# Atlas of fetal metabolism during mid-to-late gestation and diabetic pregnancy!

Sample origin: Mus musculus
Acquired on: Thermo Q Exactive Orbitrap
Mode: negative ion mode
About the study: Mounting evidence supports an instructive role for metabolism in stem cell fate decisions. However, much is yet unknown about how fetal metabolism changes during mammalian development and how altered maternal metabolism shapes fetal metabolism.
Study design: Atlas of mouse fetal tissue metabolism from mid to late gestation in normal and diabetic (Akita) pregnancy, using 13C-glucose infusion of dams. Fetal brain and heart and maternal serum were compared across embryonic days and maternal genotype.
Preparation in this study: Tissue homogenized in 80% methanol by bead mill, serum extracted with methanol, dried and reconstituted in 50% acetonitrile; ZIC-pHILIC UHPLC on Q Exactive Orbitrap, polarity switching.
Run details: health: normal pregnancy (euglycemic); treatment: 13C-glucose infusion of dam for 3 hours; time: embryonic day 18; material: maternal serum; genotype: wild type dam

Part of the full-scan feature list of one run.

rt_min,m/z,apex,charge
3.11,445.0762,7.2e4,-
3.11,167.0450,3.6e4,-
3.11,290.0616,2.9e4,-
3.11,180.0650,2.3e4,-
3.11,130.0646,2.0e4,-
3.11,210.0426,1.9e4,-
3.11,281.0878,1.8e4,-
3.17,233.0111,1.1e5,-
3.17,252.0864,7.8e4,-
3.17,103.0268,7.6e4,-
3.17,203.9957,7.2e4,-
3.17,197.9617,5.1e4,-
3.17,203.9856,4.4e4,-
3.17,149.0452,4.2e4,-
3.17,204.0731,4.2e4,-
3.17,261.0869,2.3e4,-
3.17,299.0886,2.3e4,-
3.17,353.1954,2.2e4,-
3.17,199.9952,2.2e4,-
3.17,428.0895,2.2e4,-
3.17,164.0337,1.8e4,-
3.17,310.1411,1.8e4,-
3.17,160.9478,1.5e4,-
3.22,203.0005,1.5e5,-
3.22,227.9957,1.4e5,-
3.22,158.0594,8.6e4,-
3.22,432.1389,6.5e4,-
3.22,266.0399,5.8e4,-
3.22,431.1201,4.9e4,-
3.22,242.0211,3.7e4,-
3.22,142.0645,2.6e4,-
3.22,232.1177,2.4e4,-
3.22,145.0125,2.2e4,-
3.22,332.0112,1.9e4,-
3.27,261.0426,4.1e5,1
3.27,222.0757,3.4e5,1
3.27,226.0471,2.4e5,1
3.27,415.1524,1.6e5,1
3.27,390.9672,1.2e5,-
3.27,378.0299,1.1e5,1
3.27,409.1384,8.6e4,1
3.27,204.0751,7.0e4,-
3.27,204.0571,6.2e4,-
3.27,243.1336,4.6e4,-
3.27,392.9639,4.6e4,-
3.27,404.0261,3.6e4,-
3.27,184.9882,3.5e4,-
3.27,135.9433,3.1e4,-
3.27,386.0156,2.8e4,-
3.27,204.0779,2.7e4,-
3.27,133.0507,2.2e4,-
3.27,422.0757,2.0e4,-
3.27,108.0438,1.8e4,-
3.27,482.0033,1.5e4,-
3.33,204.0342,9.4e4,-
3.33,215.1022,7.5e4,-
3.33,204.0987,7.5e4,-
3.33,136.9896,6.0e4,-
3.33,203.9891,4.6e4,-
3.33,279.9941,4.3e4,-
3.33,116.0488,3.4e4,-
3.33,349.0006,3.1e4,-
3.33,269.0782,3.1e4,-
3.33,393.1081,2.4e4,-
3.33,255.0968,2.1e4,-
3.33,158.0442,2.1e4,-
3.33,186.0390,2.1e4,-
3.33,437.1341,2.0e4,-
3.33,152.0700,1.9e4,-
3.33,208.0269,1.7e4,-
3.33,320.9759,1.5e4,-
3.38,259.0129,1.1e5,-
3.38,89.0137,1.1e5,-
3.38,163.0698,2.6e4,-
3.38,352.9984,2.1e4,-
3.38,301.0914,2.0e4,-
3.38,201.0155,1.9e4,-
3.38,390.1209,1.7e4,-
3.44,207.0859,1.0e5,-
3.44,106.0407,2.2e4,-
3.44,164.9844,1.7e4,-
3.44,164.9534,1.6e4,-
3.49,446.9915,2.1e5,1
3.49,211.9678,1.2e5,-
3.49,211.9198,1.1e5,-
3.49,440.0744,1.0e5,1
3.49,182.8979,1.0e5,-
3.49,107.0485,1.0e5,-
3.49,182.9546,8.8e4,-
3.49,439.0558,6.8e4,-
3.49,212.0094,6.5e4,-
3.49,211.9800,3.8e4,-
3.49,184.8932,3.6e4,-
3.49,184.9510,3.3e4,-
3.49,224.0814,3.0e4,-
3.49,182.9466,2.8e4,-
3.49,86.9984,2.7e4,-
3.49,249.9570,2.6e4,-
3.49,163.0258,1.9e4,-
3.49,210.0791,1.8e4,-
3.49,479.1215,1.6e4,-
3.54,90.0172,5.5e5,-
3.54,423.0883,2.1e5,1
3.54,233.9828,2.0e5,1
3.54,385.9657,1.6e5,-
3.54,79.9553,1.1e5,-
3.54,212.9999,6.2e4,-
3.54,273.9756,5.7e4,-
3.54,425.0100,5.2e4,-
3.54,128.9401,4.2e4,-
3.54,132.0432,4.0e4,-
3.54,507.9489,3.9e4,-
3.54,204.0941,3.9e4,-
3.54,489.9383,3.6e4,-
3.54,428.1110,3.5e4,-
3.54,463.9424,3.5e4,-
3.54,194.9043,3.4e4,-
3.54,462.9661,2.9e4,-
3.54,401.0437,2.6e4,-
3.54,431.1094,2.6e4,-
3.54,232.9232,2.3e4,-
3.54,215.0658,2.3e4,-
3.54,246.9603,2.0e4,-
3.59,132.0108,1.7e5,-
3.59,212.0357,1.0e5,-
3.59,195.0318,2.7e4,-
3.59,87.0160,2.3e4,-
3.59,86.0231,2.1e4,-
3.59,265.0818,1.8e4,-
3.64,177.0389,7.2e4,-
3.64,119.0485,6.7e4,-
3.64,122.0230,6.0e4,-
3.64,153.0175,5.3e4,-
3.64,336.8969,5.2e4,-
3.64,257.0766,2.4e4,-
3.64,200.0012,2.2e4,-
3.70,165.0540,2.7e5,-
3.70,402.0116,7.7e4,-
3.70,208.9744,6.8e4,-
3.70,171.0759,5.5e4,-
3.70,121.0642,3.2e4,-
3.70,184.9527,2.9e4,-
3.70,197.9563,2.6e4,-
3.70,338.0867,2.5e4,-
3.70,341.0862,2.2e4,-
3.75,218.1018,3.2e5,-
3.75,129.0176,1.6e5,1
3.75,180.0320,7.6e4,-
3.75,221.0287,7.3e4,-
3.75,276.9303,6.3e4,-
3.75,88.0388,5.0e4,-
3.75,298.9120,4.8e4,-
3.75,188.0549,4.8e4,-
3.75,407.0132,4.5e4,-
3.75,171.0396,2.7e4,-
3.75,271.0575,2.2e4,-
3.75,172.0389,2.2e4,-
3.75,178.0704,2.1e4,-
3.75,214.9866,1.8e4,-
3.75,221.0044,1.8e4,-
3.75,260.1280,1.4e4,-
3.80,110.9740,2.2e5,-
3.80,117.0176,2.0e5,-
3.80,145.0489,2.0e5,1
3.80,189.0024,1.8e5,1
3.80,164.0007,1.3e5,-
3.80,291.0822,1.2e5,-
3.80,356.0275,1.0e5,-
3.80,154.0855,6.3e4,-
3.80,202.0706,5.9e4,-
3.80,130.0645,5.6e4,-
3.80,220.9348,3.1e4,-
3.80,144.0284,2.8e4,-
3.80,112.0386,2.3e4,-
3.80,273.0274,2.0e4,-
3.80,133.0593,1.8e4,-
3.80,208.1174,1.7e4,-
3.80,160.9477,1.5e4,-
3.80,94.9820,1.4e4,-
3.80,173.9559,1.4e4,-
3.86,174.0544,3.7e5,1
3.86,339.9813,1.8e5,-
3.86,371.0322,1.3e5,-
3.86,182.9558,7.5e4,-
3.86,161.0074,5.9e4,-
3.86,165.9933,4.7e4,-
3.86,227.0911,4.2e4,-
3.86,354.9905,4.0e4,-
3.86,166.0237,3.6e4,-
3.86,256.1542,3.6e4,-
3.86,353.0318,3.1e4,-
3.86,193.0806,2.9e4,-
3.86,385.1268,1.7e4,-
3.86,259.9194,1.6e4,-
3.91,181.0255,3.1e5,-
3.91,185.0118,1.8e5,2
3.91,190.0704,1.6e5,1
3.91,100.0024,1.4e5,-
3.91,183.0265,8.6e4,-
3.91,258.9197,7.5e4,-
